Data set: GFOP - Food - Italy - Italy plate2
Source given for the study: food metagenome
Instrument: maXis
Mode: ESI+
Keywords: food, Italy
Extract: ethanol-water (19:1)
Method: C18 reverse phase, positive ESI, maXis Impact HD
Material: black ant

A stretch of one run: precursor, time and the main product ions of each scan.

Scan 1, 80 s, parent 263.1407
70.067  100
120.083  34
86.098  18
84.082  17
197.129  15
129.104  11
136.079  10
150.056  9
141.104  8
133.034  7

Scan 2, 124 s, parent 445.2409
332.158  100
445.240  71
283.126  26
112.089  11
175.119  11
245.116  11
314.147  10
333.158  10
271.178  9
158.046  7

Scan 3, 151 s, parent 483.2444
253.117  100
140.033  12
254.120  11
110.073  3
255.119  2
86.098  1
166.062  1
256.134  1

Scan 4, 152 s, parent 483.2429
253.116  100
140.032  18
254.119  14
197.131  4
110.071  3
480.237  3
243.134  3
138.067  2
129.107  2

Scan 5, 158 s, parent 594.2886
594.287  100
227.115  90
124.088  82
211.145  58
126.056  29
356.157  24
239.140  17
519.256  16
338.147  13
98.062  12

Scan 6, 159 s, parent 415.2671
415.266  100
175.121  43
86.097  32
158.093  12
271.179  12
189.125  9
213.162  8
130.095  7
116.072  6
241.155  6

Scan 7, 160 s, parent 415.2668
415.267  100
175.120  35
86.098  18
158.094  15
257.161  9
241.156  5
72.084  5
189.122  5
223.145  5
142.098  5

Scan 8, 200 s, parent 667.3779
667.377  100
315.204  73
226.156  41
211.144  37
239.139  22
129.103  19
218.152  17
126.055  16
353.183  12
316.207  12

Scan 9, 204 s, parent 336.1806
136.077  100
110.072  39
227.115  35
119.050  21
235.120  19
91.055  15
207.123  13
324.168  10
166.062  10
137.079  9

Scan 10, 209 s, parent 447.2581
246.135  100
232.137  70
124.088  65
129.103  52
317.190  35
281.124  30
86.098  28
183.151  24
209.103  24
338.147  18

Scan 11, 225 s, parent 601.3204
313.117  100
314.120  12
166.055  12
415.219  11
323.160  10
408.211  9
227.103  7
265.129  7
110.072  6
183.150  6

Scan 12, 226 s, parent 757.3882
267.110  100
249.099  62
366.178  52
392.219  49
348.167  47
757.388  33
183.150  30
211.145  26
320.172  19
223.084  19
